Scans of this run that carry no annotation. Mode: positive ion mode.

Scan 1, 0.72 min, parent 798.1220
111.0463[3]
160.0764[100]
161.0786[17]
177.1026[21]
178.1066[5]
220.1138[3]
243.0253[3]
386.0579[3]
490.0624[3]
528.9775[3]
539.9943[4]
545.8872[3]
575.5255[3]
621.8839[3]
622.0289[20]
623.0296[5]
676.5432[3]
677.5121[3]

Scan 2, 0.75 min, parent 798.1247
86.0960[7]
129.1061[4]
160.0767[100]
161.0793[10]
177.1065[14]
178.0810[4]
188.1011[5]
225.0396[5]
240.0820[5]
283.1077[4]
399.1788[4]
484.1906[7]
499.2880[5]
505.8952[6]
540.6655[4]
557.1812[5]
622.0323[18]
623.0427[6]

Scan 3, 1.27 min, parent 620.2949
125.9920[7]
269.9358[7]
289.9444[6]
331.9537[12]
351.9606[10]
352.9449[6]
353.9561[7]
373.9656[7]
391.9740[5]
393.9708[21]
413.9774[20]
415.9731[13]
455.9886[19]
475.9943[22]
477.9886[39]
540.0057[100]
541.0109[11]
558.0165[32]

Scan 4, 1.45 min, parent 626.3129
187.1428[6]
215.1415[6]
243.1675[5]
274.9282[5]
332.9605[5]
433.9785[4]
456.9894[6]
457.9929[4]
476.9941[5]
478.9899[7]
479.9947[4]
540.0012[4]
541.0070[15]
542.0136[10]
559.0208[6]
622.0273[10]
623.0301[100]
624.0339[49]

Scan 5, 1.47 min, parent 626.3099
147.0128[4]
215.1363[3]
248.9204[4]
287.9499[3]
352.9673[3]
393.9786[3]
415.9774[5]
416.9727[3]
456.9941[3]
478.9969[12]
479.9904[3]
540.0051[5]
541.0101[16]
542.0133[4]
559.0201[6]
622.0262[7]
623.0307[100]
624.0314[40]

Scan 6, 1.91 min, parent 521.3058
86.0954[50]
120.0798[41]
136.0753[69]
157.0987[73]
157.1328[89]
167.0832[34]
169.1334[100]
173.1292[46]
175.1180[65]
185.0941[56]
185.1276[75]
186.0896[32]
187.1429[42]
197.1295[43]
201.1252[36]
228.1321[44]
385.7290[48]
473.2834[63]

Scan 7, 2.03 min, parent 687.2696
164.0726[20]
180.1030[28]
182.0815[29]
303.1688[24]
343.1640[100]
344.1717[62]
438.2062[16]
464.2169[14]
466.2339[32]
467.2396[14]
469.2546[29]
552.1896[16]
563.2903[17]
565.3013[14]
589.3039[28]
590.3041[15]
591.3158[25]
687.2670[31]

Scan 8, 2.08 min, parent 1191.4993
337.2526[12]
462.2670[100]
463.2697[26]
464.2667[10]
478.2594[4]
480.2775[68]
481.2809[20]
482.2770[5]
498.2874[63]
499.2903[18]
500.2872[5]
516.2973[17]
1013.5754[14]
1014.5798[7]
1031.5861[14]
1032.5894[7]
1111.5437[9]
1112.5465[5]

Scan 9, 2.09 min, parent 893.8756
126.0228[4]
208.0654[3]
227.1451[2]
319.2412[5]
337.2522[20]
338.2561[7]
462.2669[100]
463.2690[31]
464.2678[10]
465.2711[2]
478.2611[3]
480.2770[43]
481.2802[12]
482.2759[4]
498.2871[23]
499.2887[9]
500.2898[2]
516.2984[7]

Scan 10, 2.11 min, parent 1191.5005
337.2530[13]
462.2664[100]
463.2706[32]
464.2684[10]
480.2763[79]
481.2811[28]
482.2769[7]
498.2872[64]
499.2892[17]
500.2899[6]
516.2972[15]
517.3003[5]
1013.5743[16]
1014.5839[10]
1031.5867[12]
1032.5919[8]
1111.5422[10]
1112.5475[7]

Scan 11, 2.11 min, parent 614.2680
126.0208[10]
199.1480[5]
208.0637[9]
209.1337[6]
213.1641[4]
227.1437[10]
241.1937[3]
319.2417[13]
320.2452[3]
337.2519[40]
338.2558[11]
462.2658[100]
463.2688[29]
464.2663[5]
480.2758[18]
481.2803[5]
498.2840[5]
502.2562[3]

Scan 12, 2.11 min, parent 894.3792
126.0223[6]
208.0626[3]
227.1401[4]
319.2390[4]
337.2517[21]
338.2558[9]
352.1595[3]
462.2663[100]
463.2697[32]
464.2658[11]
465.2726[2]
478.2594[3]
480.2763[44]
481.2790[13]
482.2773[4]
498.2861[27]
499.2894[6]
516.2985[5]

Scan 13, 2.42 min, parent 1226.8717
337.2530[5]
355.2642[66]
356.2668[16]
373.2746[100]
374.2771[23]
375.2793[3]
391.2844[17]
392.2879[5]
409.2935[3]
817.5786[6]
818.5831[4]

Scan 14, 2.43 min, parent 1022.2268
159.1172[3]
313.2160[2]
337.2524[8]
355.2638[83]
356.2665[20]
357.2696[3]
373.2739[100]
374.2770[24]
375.2797[4]
391.2835[13]
392.2863[3]
817.5787[3]

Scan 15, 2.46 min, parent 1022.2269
159.1175[5]
173.1359[4]
255.2099[4]
319.2355[3]
337.2530[16]
355.2622[76]
356.2658[29]
357.2651[4]
371.2615[5]
373.2734[100]
374.2757[28]
375.2796[7]
391.2836[15]
462.2659[6]
463.2749[4]
480.2752[6]
498.2844[7]
533.3270[5]

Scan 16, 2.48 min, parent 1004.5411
126.0241[8]
319.2404[8]
337.2523[20]
355.2643[6]
460.2559[5]
462.2675[100]
463.2685[32]
464.2714[19]
465.2821[5]
478.2618[13]
479.2632[6]
480.2774[69]
481.2791[21]
482.2825[10]
498.2857[47]
499.2949[14]
500.2923[7]
516.2924[6]

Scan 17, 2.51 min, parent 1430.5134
337.2515[4]
355.2627[43]
356.2661[10]
373.2737[100]
374.2766[24]
375.2803[4]
391.2840[88]
392.2873[23]
393.2897[3]
817.5787[26]
818.5818[14]
819.5856[4]

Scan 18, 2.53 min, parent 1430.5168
337.2528[4]
355.2623[54]
356.2673[16]
357.2694[3]
371.2592[2]
373.2727[100]
374.2761[31]
375.2773[4]
389.2699[2]
391.2836[89]
392.2886[27]
393.2898[4]
409.2894[2]
817.5778[21]
818.5809[12]
819.5825[4]
820.5865[2]

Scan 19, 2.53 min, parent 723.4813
145.1043[15]
159.1171[26]
185.0935[18]
193.1217[17]
199.1511[18]
251.1801[38]
269.1909[52]
297.1826[27]
299.1667[18]
313.1800[44]
315.1932[44]
317.2159[19]
337.2519[21]
355.2598[100]
356.2684[45]
373.2741[62]
374.2793[16]
391.2759[21]

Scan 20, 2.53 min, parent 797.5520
159.1204[7]
195.1431[9]
245.1545[11]
317.2274[7]
335.2368[8]
337.2501[11]
353.2480[93]
354.2506[28]
355.2627[57]
356.2637[17]
369.2461[7]
371.2581[100]
372.2596[37]
373.2707[34]
385.3466[9]
388.2120[11]
389.2679[9]
391.2831[18]

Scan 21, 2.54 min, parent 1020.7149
159.1179[3]
319.2420[3]
337.2518[11]
338.2558[3]
343.2661[3]
355.2634[83]
356.2664[21]
357.2700[4]
373.2736[100]
374.2770[26]
375.2795[3]
391.2838[47]
392.2868[17]
462.2655[3]
480.2747[4]
498.2874[4]
817.5737[4]
818.5822[3]

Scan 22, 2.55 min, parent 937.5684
337.2534[5]
355.2629[32]
356.2640[8]
371.2580[6]
373.2717[35]
374.2744[10]
391.2822[6]
395.2957[28]
396.2945[5]
397.3094[22]
398.3156[4]
411.2843[4]
413.3048[100]
414.3052[29]
415.3188[31]
416.3235[8]
431.3131[6]
432.3163[4]

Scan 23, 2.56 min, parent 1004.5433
303.1360[5]
337.2535[14]
338.2549[5]
373.2687[6]
413.3029[7]
415.3201[7]
460.2494[5]
462.2656[100]
463.2704[35]
464.2768[19]
478.2601[8]
479.2596[7]
480.2762[54]
481.2781[13]
482.2779[6]
498.2879[40]
499.2872[12]
500.2895[6]

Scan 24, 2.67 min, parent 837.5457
353.2443[2]
355.2632[12]
356.2676[4]
357.2688[3]
373.2725[12]
374.2771[6]
375.2801[3]
389.2697[2]
391.2791[4]
429.2610[41]
430.2635[14]
431.2759[100]
432.2796[20]
433.2816[3]
447.2734[5]
449.2904[5]

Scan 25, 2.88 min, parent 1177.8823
243.2110[2]
339.2686[7]
340.2728[2]
357.2791[100]
358.2820[26]
359.2861[4]
375.2889[21]
376.2933[6]

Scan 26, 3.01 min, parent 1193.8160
373.2787[3]
391.2866[2]
392.2881[3]
411.2515[20]
412.2568[6]
413.2653[100]
414.2701[29]
415.2743[6]
431.2761[5]
801.5210[3]
802.5204[2]
803.5381[8]
804.5477[5]
805.5377[2]

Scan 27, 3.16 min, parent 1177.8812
339.2680[4]
357.2798[100]
358.2824[25]
359.2858[3]
375.2895[19]
376.2919[5]
391.2832[2]
393.2987[2]
785.5901[12]
786.5931[6]

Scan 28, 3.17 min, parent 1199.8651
413.2657[8]
414.2695[2]
415.2826[100]
416.2852[23]
417.2877[3]
433.2923[16]
434.2953[4]
807.5717[11]
808.5753[7]

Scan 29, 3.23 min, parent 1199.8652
413.2650[6]
415.2824[100]
416.2851[21]
417.2870[3]
433.2924[21]
434.2959[5]
807.5712[13]
808.5742[7]

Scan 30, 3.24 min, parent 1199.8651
413.2658[11]
414.2679[3]
415.2825[100]
416.2851[25]
417.2883[4]
433.2922[23]
434.2952[6]
807.5720[14]
808.5746[7]
809.5776[2]

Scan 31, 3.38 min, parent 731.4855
155.0798[5]
184.0722[21]
321.1824[66]
322.1869[16]
335.2192[8]
337.1180[4]
337.2325[11]
339.1930[100]
339.2508[15]
340.1967[26]
357.2743[4]
362.2053[5]
413.2619[5]
414.2504[5]
415.2800[12]
416.2794[5]
433.2834[5]
442.2514[5]

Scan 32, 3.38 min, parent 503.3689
98.9827[5]
104.1060[7]
109.1005[8]
119.0889[5]
157.0667[7]
159.1153[11]
168.1133[5]
177.1153[5]
184.0754[7]
299.2518[7]
321.2671[8]
339.2720[8]
445.2379[5]
452.2068[6]
470.3619[6]
485.3603[14]
486.3657[8]
503.3699[100]

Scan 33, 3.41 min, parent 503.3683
72.0615[5]
81.0625[6]
114.0917[7]
165.0907[5]
184.0724[6]
212.1544[5]
217.1580[6]
229.1271[7]
229.1596[6]
241.1288[9]
255.2073[5]
293.2118[5]
340.1223[5]
437.2575[5]
445.2347[6]
485.3538[15]
501.3491[8]
503.3700[100]

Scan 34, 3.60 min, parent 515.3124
86.0964[4]
104.1072[37]
105.1103[3]
146.9831[23]
164.9943[2]
176.9943[3]
184.0739[3]
313.2736[26]
314.2730[4]
415.2212[3]
459.2482[100]
460.2513[11]
478.3280[4]

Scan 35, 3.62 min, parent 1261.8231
104.1067[36]
184.0735[13]
198.0859[3]
459.2473[20]
460.2515[7]
496.3380[19]
497.3436[6]
510.3578[10]
511.3575[4]
518.3220[100]
519.3253[40]
520.3264[5]
599.4354[5]
760.5906[4]
1010.6489[4]
1013.6519[31]
1014.6515[12]
1015.6677[5]

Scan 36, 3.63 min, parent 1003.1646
104.1065[32]
184.0740[40]
185.0797[5]
313.2770[6]
459.2473[26]
460.2539[7]
478.3242[11]
496.3397[100]
497.3430[34]
498.3442[7]
508.3478[5]
510.3497[7]
518.3232[73]
519.3286[31]
520.3260[8]
522.3553[5]
991.6581[8]
992.6743[8]

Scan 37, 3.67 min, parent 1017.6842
104.1061[18]
184.0749[100]
185.0775[7]
459.2480[12]
460.2533[5]
478.3310[5]
496.3385[55]
497.3438[11]
518.3214[26]
519.3235[14]
520.3307[5]
522.3522[31]
523.3603[10]
524.3568[3]
544.3301[3]
1013.6516[3]
1014.6601[3]
1017.6877[11]

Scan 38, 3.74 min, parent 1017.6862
104.1075[41]
184.0750[73]
185.0772[6]
459.2449[14]
460.2531[8]
478.3305[7]
496.3393[100]
497.3423[23]
498.3472[5]
504.3409[8]
510.3574[5]
518.3210[26]
519.3239[16]
522.3542[95]
523.3568[28]
524.3617[5]
544.3367[6]
1017.6860[24]

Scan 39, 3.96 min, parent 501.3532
93.0705[9]
104.1052[11]
152.1174[10]
163.0169[9]
184.0712[11]
187.1139[14]
191.7678[10]
233.1474[10]
241.1507[11]
253.2005[9]
313.2758[13]
338.1528[9]
434.2432[13]
443.2503[12]
485.3295[13]
485.3651[12]
499.3404[11]
501.3552[100]

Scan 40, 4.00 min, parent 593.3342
134.1137[6]
148.0033[7]
180.1029[78]
184.0726[41]
210.1605[6]
248.1089[6]
264.1114[9]
267.9994[6]
273.1677[11]
293.2038[6]
299.1396[13]
301.1551[100]
302.1563[18]
303.1584[7]
307.1005[5]
343.1772[7]
343.2141[10]
464.3438[5]

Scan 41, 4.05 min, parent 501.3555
84.0821[9]
91.0525[10]
104.1086[11]
128.0743[10]
156.1049[9]
157.1416[9]
171.0827[14]
187.1130[10]
218.1529[13]
230.0563[9]
231.0996[10]
233.1475[9]
241.2037[10]
360.2879[9]
385.1083[9]
461.2814[10]
473.1557[9]
501.3527[100]

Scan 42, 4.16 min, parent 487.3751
86.0979[5]
97.0615[4]
105.0748[5]
116.0434[5]
137.0981[4]
147.1157[4]
165.0649[4]
189.1214[4]
213.1415[5]
237.1476[4]
305.2537[4]
313.0334[4]
315.2039[4]
451.2669[11]
457.4174[4]
466.2329[4]
482.4529[4]
487.3752[100]

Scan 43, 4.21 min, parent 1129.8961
149.1333[7]
163.1474[3]
169.1240[4]
177.1639[4]
191.1772[3]
195.1394[8]
205.1959[3]
209.1540[4]
223.1696[4]
245.2265[8]
249.1867[4]
263.1994[3]
323.2712[5]
341.2836[18]
342.2867[6]
359.2943[100]
360.2991[30]
546.3519[5]

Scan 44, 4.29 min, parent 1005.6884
86.1003[3]
104.1073[25]
137.0771[2]
184.0745[37]
185.0751[7]
246.0242[2]
258.1080[5]
341.3017[2]
487.2791[13]
506.3583[10]
507.3771[3]
524.2410[2]
524.3688[100]
525.3716[31]
526.3331[4]
526.3779[8]
546.3535[23]
547.3554[4]

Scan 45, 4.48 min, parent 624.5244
323.2560[94]
324.2587[18]
325.2594[3]
331.9542[3]
393.9710[4]
413.9786[2]
415.9702[3]
455.9881[3]
475.9917[5]
477.9875[7]
540.0060[16]
541.0070[3]
558.0161[6]
622.0281[100]

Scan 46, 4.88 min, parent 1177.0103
184.0703[3]
206.8280[3]
407.3271[100]
407.4326[4]
408.3286[41]
409.3063[3]
409.3394[9]
413.3782[3]
418.3324[3]
425.3382[87]
426.3441[32]
427.3461[4]
428.3442[3]
448.3500[5]
449.3582[5]
782.5679[3]
791.6585[4]
793.6422[3]

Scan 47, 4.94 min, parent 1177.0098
184.0750[4]
407.3275[100]
407.9625[2]
408.3307[26]
408.4124[2]
409.3335[6]
425.2621[6]
425.3387[74]
426.3420[21]
427.3461[6]
448.3618[5]
449.3624[3]
782.5677[3]
791.6614[5]
792.6785[3]
793.6470[2]

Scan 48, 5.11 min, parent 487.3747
126.0585[9]
135.1165[6]
144.0678[6]
147.1145[6]
166.0413[8]
187.0359[4]
197.0839[5]
285.1894[6]
469.2988[11]
470.3708[4]
485.3050[6]
485.3460[11]
487.3742[100]

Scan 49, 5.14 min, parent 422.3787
85.0295[9]
97.0663[8]
98.9800[6]
109.0675[6]
109.1065[9]
125.1368[8]
136.0672[8]
148.1040[7]
149.1358[7]
155.0088[15]
191.1115[9]
229.1993[7]
241.1728[11]
241.1975[7]
353.3184[9]
407.3245[14]
422.3784[100]

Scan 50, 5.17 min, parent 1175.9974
184.0733[5]
407.3280[100]
408.2519[4]
408.3296[25]
409.3403[4]
425.3390[88]
426.2912[4]
426.3400[24]
427.3293[7]
427.3552[7]
448.3546[7]
449.3576[3]
590.2948[3]
760.5846[4]
782.5585[4]
791.6724[8]
792.6725[4]
808.5842[3]

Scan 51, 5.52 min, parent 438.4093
98.9846[8]
107.0858[5]
139.0943[6]
155.0839[6]
162.1248[9]
185.1307[6]
219.1610[4]
240.1718[6]
243.1715[7]
256.9790[7]
267.0549[6]
340.3148[4]
373.2104[13]
394.3820[6]
436.3955[21]
438.4078[100]

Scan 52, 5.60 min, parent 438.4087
147.0833[6]
155.0132[4]
162.1339[7]
163.1262[5]
192.1431[6]
216.9994[6]
218.1569[6]
276.1617[7]
436.3901[7]
438.4095[100]

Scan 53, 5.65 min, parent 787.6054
184.0744[100]
185.0766[8]
407.3292[14]
425.3366[12]

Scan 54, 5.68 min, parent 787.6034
184.0743[100]
185.0768[6]
407.3267[12]
425.3395[11]

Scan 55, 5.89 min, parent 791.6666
184.0744[100]
185.0766[8]
186.0768[4]
407.3280[49]
408.3310[16]
409.3358[3]
425.3380[44]
426.3444[10]
448.3537[3]
788.5998[4]
789.6028[3]

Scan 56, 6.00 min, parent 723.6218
70.0288[2]
124.9741[2]
184.0744[41]
185.0759[5]
299.2591[4]
309.2818[4]
313.2729[2]
337.2713[8]
338.2738[4]
339.2109[3]
339.2864[100]
340.2910[18]
341.2982[5]
375.2314[2]
407.3288[2]
414.2893[2]
425.3351[6]
542.4871[2]

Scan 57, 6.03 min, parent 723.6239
121.0998[3]
125.0076[3]
184.0744[71]
185.0794[6]
281.2179[3]
337.2679[12]
338.2633[4]
339.2188[3]
339.2866[100]
340.2882[16]
341.2902[12]
408.3380[4]
419.2939[4]
425.3442[6]
490.2876[3]
542.4732[4]
623.0259[3]
721.5517[4]

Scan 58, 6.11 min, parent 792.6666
86.0952[5]
125.0007[3]
184.0739[100]
185.0774[18]
186.0791[4]
313.2779[3]
317.1976[3]
407.3269[65]
408.3294[28]
409.3391[3]
409.3786[4]
425.3384[98]
426.3423[28]
427.3458[4]
448.3551[8]
613.4670[3]
788.6096[3]
790.5754[3]

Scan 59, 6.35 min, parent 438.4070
89.0648[6]
131.0846[10]
150.1264[8]
160.0759[6]
163.1212[8]
166.0720[6]
181.1585[7]
331.2710[6]
436.3883[10]
438.4091[100]

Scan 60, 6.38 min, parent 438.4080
93.0647[8]
109.1013[10]
150.1267[5]
162.1180[7]
175.1462[8]
176.1068[8]
209.1282[8]
401.8955[7]
436.3944[22]
438.4072[100]

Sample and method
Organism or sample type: Mus musculus
Mass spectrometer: impact
This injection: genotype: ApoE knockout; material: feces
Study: ApoE-Knockout Mice Hypoxia Antibiotics
